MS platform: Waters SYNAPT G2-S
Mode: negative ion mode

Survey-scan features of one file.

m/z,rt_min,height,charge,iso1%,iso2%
294.951,16.29,7.1e3,-,-,-
204.971,16.29,2.2e3,-,-,-
297.244,16.29,1.4e3,-,-,-
281.177,16.29,1.1e3,-,-,-
227.129,16.29,8.8e2,-,-,-
938.637,16.29,8.6e2,-,-,-
1030.827,16.29,7.5e2,-,-,-
158.976,16.34,1.2e4,-,-,-
757.712,16.34,4.2e3,1,49,-
731.695,16.34,2.9e3,-,-,-
783.726,16.34,2.7e3,1,50,-
780.749,16.34,2.6e3,-,-,-
836.622,16.34,1.3e3,-,-,-
337.239,16.34,8.7e2,-,-,-
964.858,16.34,8.2e2,-,-,-
770.714,16.34,7.0e2,-,-,-
952.857,16.40,8.5e2,-,-,-
715.476,16.47,1.6e3,-,-,-
293.178,16.52,2.5e4,-,-,-
309.173,16.52,6.9e3,-,-,-
878.671,16.52,6.1e3,1,44,-
236.106,16.52,4.3e3,-,-,-
221.155,16.52,3.7e3,1,16,-
137.025,16.52,2.9e3,-,-,-
242.177,16.52,2.8e3,-,-,-
723.506,16.52,2.5e3,1,41,-
361.166,16.52,2.0e3,-,-,-
835.620,16.52,2.0e3,-,-,-
277.146,16.52,1.7e3,1,25,-
211.099,16.52,1.6e3,-,-,-
274.982,16.52,1.5e3,-,-,-
979.683,16.52,1.3e3,-,-,-
341.109,16.52,1.3e3,-,-,-
187.098,16.52,1.2e3,-,-,-
166.099,16.52,1.2e3,-,-,-
544.314,16.52,1.2e3,-,-,-
333.136,16.52,1.2e3,-,-,-
137.036,16.52,1.1e3,-,-,-
937.635,16.52,1.1e3,-,-,-
655.425,16.52,1.0e3,-,-,-
193.160,16.52,1.0e3,-,-,-
1055.878,16.52,9.4e2,-,-,-
343.214,16.52,9.1e2,-,-,-
570.345,16.52,8.7e2,-,-,-
371.245,16.52,8.5e2,-,-,-
401.126,16.52,8.0e2,-,-,-
837.623,16.52,8.0e2,-,-,-
333.208,16.52,7.9e2,-,-,-
612.396,16.52,7.8e2,-,-,-
285.208,16.52,7.7e2,-,-,-
771.727,16.52,7.6e2,-,-,-
455.251,16.52,7.4e2,-,-,-
497.336,16.52,7.4e2,-,-,-
253.145,16.52,7.4e2,-,-,-
239.130,16.52,7.1e2,-,-,-
616.355,16.52,7.1e2,-,-,-
239.066,16.52,7.0e2,-,-,-
323.189,16.52,7.0e2,-,-,-
223.120,16.52,7.0e2,-,-,-
271.228,16.57,2.6e3,1,19,-
309.147,16.57,2.0e3,-,-,-
966.875,16.57,1.6e3,-,-,-
948.863,16.57,1.2e3,-,-,-
992.891,16.57,1.0e3,-,-,-
429.154,16.57,1.0e3,-,-,-
956.843,16.57,9.9e2,-,-,-
135.971,16.57,8.8e2,-,-,-
920.833,16.57,8.0e2,-,-,-
479.376,16.57,7.6e2,-,-,-
167.108,16.57,7.4e2,-,-,-
115.921,16.63,8.7e3,-,-,-
236.909,16.63,2.5e3,-,-,-
249.151,16.63,1.1e3,-,-,-
152.979,16.63,1.0e3,-,-,-
875.711,16.63,9.5e2,1,39,-
159.977,16.68,2.0e3,-,-,-
808.779,16.68,1.5e3,-,-,-
880.671,16.68,1.2e3,1,41,-
962.881,16.73,1.0e3,1,68,-
877.667,16.78,8.0e3,-,-,-
335.225,16.78,1.2e3,-,-,-
880.671,16.78,1.2e3,1,41,-
186.039,16.78,1.0e3,-,-,-
409.313,16.78,9.6e2,-,-,-
233.155,16.78,9.6e2,-,-,-
295.229,16.78,9.0e2,-,-,-
313.240,16.78,8.9e2,-,-,-
377.162,16.78,7.0e2,-,-,-
919.715,16.83,7.5e3,1,68,39
294.181,16.83,4.2e3,1,18,-
831.662,16.83,1.9e3,1,75,-
196.025,16.83,1.8e3,-,-,-
950.882,16.83,1.6e3,-,-,-
310.176,16.83,1.6e3,-,-,-
395.247,16.83,1.1e3,-,-,-
129.976,16.83,1.0e3,-,-,-
197.964,16.83,1.0e3,-,-,-
291.161,16.83,1.0e3,-,-,-
569.340,16.83,1.0e3,-,-,-
364.879,16.83,9.5e2,-,-,-
